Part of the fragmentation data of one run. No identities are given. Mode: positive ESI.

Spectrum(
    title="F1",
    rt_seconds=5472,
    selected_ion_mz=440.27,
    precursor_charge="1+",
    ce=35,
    peaks={172.82: 25, 195.15: 26, 249.27: 23, 252.93: 39, 295.41: 28, 315.20: 16, 353.70: 42, 354.84: 19, 387.38: 27, 404.36: 62, 408.18: 20, 409.22: 25, 421.87: 100, 422.48: 51}
)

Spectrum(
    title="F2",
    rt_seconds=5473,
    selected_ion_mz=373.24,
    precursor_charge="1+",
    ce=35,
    peaks={119.18: 15, 201.04: 26, 265.10: 15, 273.39: 16, 279.20: 87, 281.42: 25, 284.15: 25, 311.39: 12, 324.40: 26, 327.14: 16, 337.63: 12, 354.82: 100, 355.48: 98, 357.06: 71}
)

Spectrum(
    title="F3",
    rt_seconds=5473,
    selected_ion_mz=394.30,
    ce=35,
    peaks={147.12: 29, 223.04: 9, 243.17: 39, 335.15: 14, 338.89: 12, 341.03: 18, 345.17: 40, 348.00: 21, 351.10: 11, 359.00: 44, 363.47: 28, 376.27: 50, 377.31: 100, 394.29: 27}
)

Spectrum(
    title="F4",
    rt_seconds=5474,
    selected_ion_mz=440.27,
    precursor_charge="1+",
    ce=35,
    peaks={144.87: 24, 160.89: 51, 199.18: 43, 215.22: 24, 271.16: 21, 277.24: 100, 280.48: 51, 295.13: 73, 352.45: 23, 353.35: 53, 363.29: 70, 364.60: 38, 391.47: 24, 422.48: 56}
)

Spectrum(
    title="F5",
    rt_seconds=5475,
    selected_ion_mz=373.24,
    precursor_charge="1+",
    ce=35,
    peaks={265.25: 22, 279.29: 19, 281.23: 27, 305.85: 21, 309.47: 9, 311.44: 23, 314.99: 8, 336.21: 12, 337.31: 13, 340.77: 8, 354.40: 50, 355.23: 100, 356.23: 9, 357.08: 26}
)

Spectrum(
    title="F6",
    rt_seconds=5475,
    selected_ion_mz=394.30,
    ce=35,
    peaks={149.16: 14, 171.23: 35, 237.85: 24, 241.25: 17, 260.91: 18, 302.34: 21, 333.43: 19, 341.26: 25, 347.97: 43, 358.55: 24, 359.21: 27, 363.32: 18, 376.27: 100, 377.25: 59}
)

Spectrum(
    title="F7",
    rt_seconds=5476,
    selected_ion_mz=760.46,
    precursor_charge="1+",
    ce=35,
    peaks={310.20: 11, 312.91: 9, 313.86: 6, 411.20: 13, 462.27: 9, 620.33: 19, 622.58: 10, 639.42: 13, 743.71: 100, 744.55: 71}
)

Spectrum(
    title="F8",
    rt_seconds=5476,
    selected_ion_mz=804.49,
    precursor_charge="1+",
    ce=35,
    peaks={269.07: 10, 297.95: 6, 311.27: 9, 331.51: 9, 489.44: 9, 505.26: 7, 568.39: 5, 593.24: 5, 619.55: 6, 625.37: 6, 769.51: 5, 787.24: 100, 787.89: 49, 788.50: 67}
)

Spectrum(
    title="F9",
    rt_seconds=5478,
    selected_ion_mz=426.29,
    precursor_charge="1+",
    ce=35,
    peaks={167.17: 9, 253.38: 8, 270.38: 11, 295.42: 12, 310.24: 7, 328.32: 6, 339.32: 16, 357.26: 7, 373.27: 11, 383.38: 7, 390.25: 34, 391.24: 12, 408.16: 100, 409.41: 14}
)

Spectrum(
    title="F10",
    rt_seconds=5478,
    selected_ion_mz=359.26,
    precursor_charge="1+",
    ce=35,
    peaks={201.07: 4, 247.32: 4, 251.34: 39, 265.27: 7, 323.42: 3, 340.71: 10, 341.37: 100, 359.28: 5}
)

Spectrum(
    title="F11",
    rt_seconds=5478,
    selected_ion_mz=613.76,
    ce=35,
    peaks={218.97: 16, 330.37: 32, 444.83: 20, 509.30: 38, 527.32: 54, 532.49: 26, 554.60: 14, 567.36: 28, 568.15: 100, 570.61: 22, 572.32: 41, 589.89: 62, 595.65: 78, 596.53: 63}
)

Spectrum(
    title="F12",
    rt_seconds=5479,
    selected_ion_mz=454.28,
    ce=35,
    peaks={213.13: 39, 255.49: 39, 277.11: 56, 301.33: 53, 331.04: 73, 335.51: 61, 405.27: 100, 408.18: 87, 412.37: 46, 416.44: 51, 418.23: 84, 435.87: 46, 436.47: 48, 437.46: 56}
)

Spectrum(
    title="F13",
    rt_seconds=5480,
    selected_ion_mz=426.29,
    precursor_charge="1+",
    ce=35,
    peaks={199.20: 5, 237.28: 16, 241.42: 20, 249.39: 9, 276.08: 11, 280.21: 9, 281.73: 4, 357.36: 35, 362.21: 7, 377.26: 10, 391.15: 4, 393.31: 10, 398.02: 6, 408.21: 100}
)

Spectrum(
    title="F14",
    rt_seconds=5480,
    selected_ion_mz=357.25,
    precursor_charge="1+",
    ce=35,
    peaks={247.22: 22, 251.28: 35, 265.32: 27, 315.02: 5, 323.35: 5, 341.23: 100}
)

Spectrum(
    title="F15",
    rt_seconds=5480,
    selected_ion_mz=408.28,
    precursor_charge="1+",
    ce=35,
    peaks={195.58: 11, 216.12: 18, 311.07: 36, 359.27: 36, 367.20: 37, 372.61: 12, 379.25: 70, 381.22: 9, 389.89: 25, 390.49: 35, 391.30: 100}
)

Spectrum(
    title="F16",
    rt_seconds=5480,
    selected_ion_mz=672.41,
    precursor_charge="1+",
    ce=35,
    peaks={251.20: 4, 373.12: 6, 408.74: 7, 417.00: 4, 551.35: 16, 640.78: 3, 653.76: 4, 654.73: 8, 655.36: 100}
)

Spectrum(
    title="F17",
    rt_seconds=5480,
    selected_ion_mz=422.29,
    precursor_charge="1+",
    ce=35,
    peaks={131.04: 20, 201.40: 34, 233.32: 20, 253.13: 22, 279.22: 36, 295.34: 23, 299.57: 26, 318.80: 31, 355.33: 100, 369.28: 46, 376.88: 22, 386.93: 28, 403.57: 21, 404.42: 25}
)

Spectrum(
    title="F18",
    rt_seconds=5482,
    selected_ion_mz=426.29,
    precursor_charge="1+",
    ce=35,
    peaks={257.17: 12, 263.03: 9, 266.89: 23, 281.24: 28, 312.53: 9, 355.57: 15, 357.09: 16, 380.24: 13, 385.12: 12, 390.36: 20, 391.17: 38, 398.07: 10, 408.32: 100, 409.47: 38}
)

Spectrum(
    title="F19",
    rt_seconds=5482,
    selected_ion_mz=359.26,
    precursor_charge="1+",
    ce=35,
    peaks={233.21: 6, 247.18: 4, 251.29: 29, 265.20: 6, 323.43: 4, 341.26: 100}
)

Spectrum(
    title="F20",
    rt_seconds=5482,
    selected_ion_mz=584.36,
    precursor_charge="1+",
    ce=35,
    peaks={463.23: 7, 567.18: 100}
)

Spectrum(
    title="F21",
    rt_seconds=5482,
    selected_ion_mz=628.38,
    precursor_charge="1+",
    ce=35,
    peaks={457.79: 4, 506.76: 8, 507.40: 18, 609.53: 5, 610.71: 7, 611.36: 100}
)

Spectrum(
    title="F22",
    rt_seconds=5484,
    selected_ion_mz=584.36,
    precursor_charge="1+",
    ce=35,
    peaks={463.31: 12, 567.13: 100}
)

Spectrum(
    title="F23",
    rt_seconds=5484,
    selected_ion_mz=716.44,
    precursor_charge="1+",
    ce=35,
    peaks={265.22: 8, 272.06: 6, 444.99: 8, 593.14: 5, 595.24: 9, 611.52: 6, 615.41: 8, 637.08: 4, 663.26: 4, 675.28: 6, 681.10: 10, 698.50: 27, 699.27: 100, 699.87: 5}
)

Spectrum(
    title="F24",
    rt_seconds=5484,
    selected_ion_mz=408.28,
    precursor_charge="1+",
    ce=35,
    peaks={149.02: 8, 161.08: 25, 163.21: 13, 199.33: 24, 205.64: 17, 225.06: 26, 235.84: 14, 251.24: 10, 323.35: 17, 329.50: 5, 337.12: 19, 377.25: 26, 390.38: 100, 391.16: 54}
)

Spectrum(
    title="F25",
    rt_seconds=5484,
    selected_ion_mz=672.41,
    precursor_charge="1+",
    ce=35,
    peaks={523.02: 9, 551.53: 16, 567.29: 8, 611.21: 6, 653.68: 5, 655.26: 100}
)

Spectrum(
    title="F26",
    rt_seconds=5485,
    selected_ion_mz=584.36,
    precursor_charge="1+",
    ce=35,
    peaks={463.28: 19, 566.43: 6, 567.32: 100}
)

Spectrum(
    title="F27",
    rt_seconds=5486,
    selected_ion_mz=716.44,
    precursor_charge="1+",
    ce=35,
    peaks={225.20: 4, 270.27: 4, 299.24: 4, 311.29: 12, 353.41: 4, 356.57: 6, 401.04: 7, 595.29: 6, 699.28: 100}
)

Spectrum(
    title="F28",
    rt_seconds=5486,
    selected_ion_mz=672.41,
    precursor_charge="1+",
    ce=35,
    peaks={178.56: 10, 388.14: 3, 551.22: 11, 605.76: 6, 653.56: 7, 655.36: 100}
)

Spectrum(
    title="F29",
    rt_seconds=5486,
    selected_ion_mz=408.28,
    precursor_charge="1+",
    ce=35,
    peaks={154.57: 42, 169.07: 21, 199.09: 32, 229.31: 44, 239.13: 14, 243.21: 17, 279.31: 66, 281.24: 57, 359.36: 34, 361.95: 18, 372.54: 32, 373.29: 17, 390.47: 100, 391.24: 24}
)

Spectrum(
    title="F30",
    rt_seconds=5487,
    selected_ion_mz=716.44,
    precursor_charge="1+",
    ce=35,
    peaks={225.43: 4, 308.97: 6, 373.44: 4, 397.43: 6, 416.96: 3, 565.47: 7, 611.08: 7, 697.44: 12, 699.11: 100, 699.77: 4}
)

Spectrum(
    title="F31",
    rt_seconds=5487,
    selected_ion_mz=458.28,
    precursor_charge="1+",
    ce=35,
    peaks={196.88: 11, 204.82: 14, 214.75: 8, 251.90: 6, 279.57: 22, 332.10: 8, 366.12: 18, 376.27: 14, 390.74: 7, 402.39: 10, 405.70: 14, 424.21: 11, 440.26: 100, 441.50: 24}
)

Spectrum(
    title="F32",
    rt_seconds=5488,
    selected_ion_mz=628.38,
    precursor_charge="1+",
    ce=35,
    peaks={336.72: 5, 417.13: 13, 450.98: 10, 474.08: 5, 507.38: 14, 524.02: 5, 560.59: 3, 592.96: 5, 609.39: 4, 611.31: 100}
)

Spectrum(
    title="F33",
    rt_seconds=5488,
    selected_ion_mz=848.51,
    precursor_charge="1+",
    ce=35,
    peaks={251.07: 15, 311.33: 12, 322.45: 18, 373.55: 7, 503.30: 21, 533.48: 42, 560.44: 68, 727.48: 15, 803.64: 24, 831.13: 100, 831.81: 11}
)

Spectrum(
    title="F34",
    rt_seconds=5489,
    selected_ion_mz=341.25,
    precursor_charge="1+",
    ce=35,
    peaks={137.16: 3, 179.24: 4, 249.10: 4, 272.78: 6, 297.29: 6, 301.39: 9, 307.28: 8, 325.23: 100}
)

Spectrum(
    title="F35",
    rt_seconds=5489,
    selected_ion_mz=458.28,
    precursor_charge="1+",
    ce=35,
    peaks={194.18: 18, 267.34: 24, 287.41: 27, 307.08: 10, 311.55: 24, 315.62: 44, 386.20: 24, 409.19: 51, 411.29: 43, 412.05: 43, 440.26: 100}
)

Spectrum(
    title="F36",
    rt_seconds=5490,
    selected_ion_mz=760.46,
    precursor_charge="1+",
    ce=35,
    peaks={217.02: 9, 391.82: 6, 461.00: 13, 538.62: 3, 551.25: 25, 599.30: 9, 639.28: 14, 655.21: 21, 680.62: 9, 699.24: 4, 741.87: 7, 743.16: 100, 743.82: 37}
)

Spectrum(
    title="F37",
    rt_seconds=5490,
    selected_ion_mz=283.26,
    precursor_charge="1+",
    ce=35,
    peaks={95.01: 6, 100.86: 10, 106.86: 6, 134.88: 4, 149.08: 7, 165.00: 4, 185.01: 4, 195.28: 8, 225.04: 21, 241.58: 4, 247.27: 26, 248.35: 4, 265.16: 100, 266.13: 4}
)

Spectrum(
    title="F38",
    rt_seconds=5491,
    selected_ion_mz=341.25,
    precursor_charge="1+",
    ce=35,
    peaks={305.20: 10, 323.28: 100}
)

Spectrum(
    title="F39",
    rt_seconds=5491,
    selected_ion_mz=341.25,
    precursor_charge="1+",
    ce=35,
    peaks={249.16: 9, 301.37: 8, 325.20: 100, 326.00: 4}
)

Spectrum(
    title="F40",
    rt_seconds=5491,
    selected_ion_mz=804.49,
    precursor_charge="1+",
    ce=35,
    peaks={352.81: 5, 354.95: 4, 373.18: 10, 400.96: 5, 549.35: 11, 593.25: 8, 615.99: 4, 683.31: 8, 699.43: 8, 743.31: 8, 768.16: 6, 785.76: 19, 786.73: 9, 787.42: 100}
)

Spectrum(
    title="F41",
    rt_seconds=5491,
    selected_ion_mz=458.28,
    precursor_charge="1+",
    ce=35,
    peaks={132.98: 22, 188.85: 38, 208.32: 23, 237.42: 22, 376.34: 33, 405.39: 33, 411.37: 53, 422.16: 51, 423.19: 39, 427.32: 47, 435.96: 27, 439.33: 76, 440.23: 100, 441.21: 42}
)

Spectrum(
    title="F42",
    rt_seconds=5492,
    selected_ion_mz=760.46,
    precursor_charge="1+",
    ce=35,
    peaks={251.49: 6, 327.30: 8, 373.20: 11, 395.82: 4, 551.20: 8, 611.26: 3, 639.50: 32, 742.11: 11, 743.18: 100}
)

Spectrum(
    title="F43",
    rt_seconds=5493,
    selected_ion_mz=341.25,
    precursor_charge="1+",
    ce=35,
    peaks={143.08: 5, 173.03: 4, 247.27: 5, 305.31: 6, 313.34: 4, 323.31: 100}
)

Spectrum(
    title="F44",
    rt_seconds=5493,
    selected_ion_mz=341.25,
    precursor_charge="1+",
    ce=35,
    peaks={108.85: 3, 174.85: 4, 307.36: 8, 315.31: 4, 324.68: 6, 325.29: 100}
)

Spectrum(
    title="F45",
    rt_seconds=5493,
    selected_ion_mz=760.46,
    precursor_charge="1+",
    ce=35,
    peaks={373.39: 8, 445.41: 3, 639.28: 9, 655.34: 5, 742.08: 3, 743.32: 100}
)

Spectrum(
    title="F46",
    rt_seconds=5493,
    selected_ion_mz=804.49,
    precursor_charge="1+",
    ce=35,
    peaks={255.07: 7, 265.25: 17, 277.32: 8, 353.31: 7, 357.45: 11, 385.25: 15, 396.81: 12, 401.28: 15, 415.23: 5, 419.21: 7, 485.29: 8, 760.56: 7, 769.54: 22, 787.42: 100}
)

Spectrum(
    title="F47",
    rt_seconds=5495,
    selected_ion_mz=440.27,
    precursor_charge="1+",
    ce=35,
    peaks={132.88: 12, 164.02: 9, 180.86: 6, 225.18: 11, 254.03: 11, 258.99: 39, 336.94: 15, 342.23: 11, 353.45: 28, 357.05: 7, 384.34: 19, 387.00: 17, 404.45: 10, 422.22: 100}
)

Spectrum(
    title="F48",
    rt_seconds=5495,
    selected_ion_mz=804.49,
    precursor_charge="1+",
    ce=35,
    peaks={225.29: 5, 267.44: 3, 309.23: 3, 313.29: 4, 417.21: 3, 485.17: 4, 567.43: 5, 628.33: 12, 663.60: 5, 683.31: 9, 743.26: 7, 759.91: 4, 784.94: 5, 787.41: 100}
)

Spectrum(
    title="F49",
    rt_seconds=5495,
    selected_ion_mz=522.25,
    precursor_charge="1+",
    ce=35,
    peaks={421.14: 3, 505.01: 100}
)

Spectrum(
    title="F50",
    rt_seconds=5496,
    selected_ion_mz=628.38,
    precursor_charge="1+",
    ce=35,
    peaks={221.03: 8, 479.16: 13, 507.16: 26, 523.16: 6, 593.30: 6, 596.95: 4, 610.76: 48, 611.36: 100}
)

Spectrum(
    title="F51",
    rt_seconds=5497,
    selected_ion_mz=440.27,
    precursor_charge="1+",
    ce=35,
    peaks={133.17: 13, 136.99: 16, 174.71: 16, 187.09: 13, 191.26: 47, 221.14: 19, 268.00: 15, 345.08: 18, 353.47: 14, 366.13: 13, 370.75: 14, 405.04: 35, 421.99: 100, 422.80: 32}
)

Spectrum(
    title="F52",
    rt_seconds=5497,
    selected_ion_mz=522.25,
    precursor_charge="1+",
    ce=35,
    peaks={385.11: 6, 435.79: 4, 486.71: 6, 505.18: 100}
)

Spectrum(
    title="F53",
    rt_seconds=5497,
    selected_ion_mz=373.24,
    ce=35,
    peaks={153.05: 7, 165.10: 7, 177.05: 5, 211.06: 13, 217.23: 6, 243.15: 8, 257.40: 6, 259.48: 10, 281.22: 17, 285.09: 11, 327.47: 31, 337.38: 15, 354.43: 22, 355.33: 100}
)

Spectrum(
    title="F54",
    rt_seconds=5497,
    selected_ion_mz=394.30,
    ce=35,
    peaks={178.29: 30, 223.95: 44, 237.18: 61, 243.06: 30, 264.34: 16, 299.29: 18, 341.12: 14, 345.37: 43, 349.20: 30, 358.62: 26, 362.96: 48, 365.97: 22, 376.24: 100, 377.53: 16}
)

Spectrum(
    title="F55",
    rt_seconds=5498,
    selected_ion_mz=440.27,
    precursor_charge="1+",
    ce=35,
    peaks={131.00: 22, 132.95: 47, 141.15: 35, 144.98: 46, 169.13: 30, 179.23: 31, 219.22: 20, 277.03: 21, 353.30: 39, 386.05: 73, 387.09: 34, 398.65: 62, 422.24: 100, 423.34: 63}
)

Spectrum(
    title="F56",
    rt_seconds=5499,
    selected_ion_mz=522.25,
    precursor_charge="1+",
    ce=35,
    peaks={504.60: 10, 505.25: 100}
)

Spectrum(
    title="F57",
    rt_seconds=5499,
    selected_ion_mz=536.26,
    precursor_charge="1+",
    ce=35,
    peaks={253.12: 9, 257.17: 5, 265.13: 5, 368.27: 7, 381.36: 4, 385.10: 7, 398.86: 5, 505.08: 100, 519.10: 4}
)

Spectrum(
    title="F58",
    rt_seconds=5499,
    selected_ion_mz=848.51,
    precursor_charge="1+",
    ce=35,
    peaks={315.27: 3, 334.11: 3, 463.25: 3, 487.29: 4, 489.98: 10, 595.17: 7, 714.59: 4, 727.47: 10, 787.48: 8, 831.40: 100}
)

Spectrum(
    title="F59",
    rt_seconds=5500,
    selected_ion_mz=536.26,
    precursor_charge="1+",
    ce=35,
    peaks={263.18: 8, 265.07: 5, 278.26: 19, 384.99: 26, 386.24: 6, 500.09: 4, 505.25: 100, 518.37: 18, 520.01: 22}
)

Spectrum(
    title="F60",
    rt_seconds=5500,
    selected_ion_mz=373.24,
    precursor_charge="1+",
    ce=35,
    peaks={128.09: 3, 174.99: 8, 183.39: 8, 242.70: 12, 263.44: 4, 265.37: 5, 279.37: 8, 281.32: 3, 300.85: 11, 311.29: 5, 329.49: 26, 336.49: 7, 337.50: 10, 355.34: 100}
)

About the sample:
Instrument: LTQ-FT (Thermo Fisher Scientific)
This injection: a blank or control run
Data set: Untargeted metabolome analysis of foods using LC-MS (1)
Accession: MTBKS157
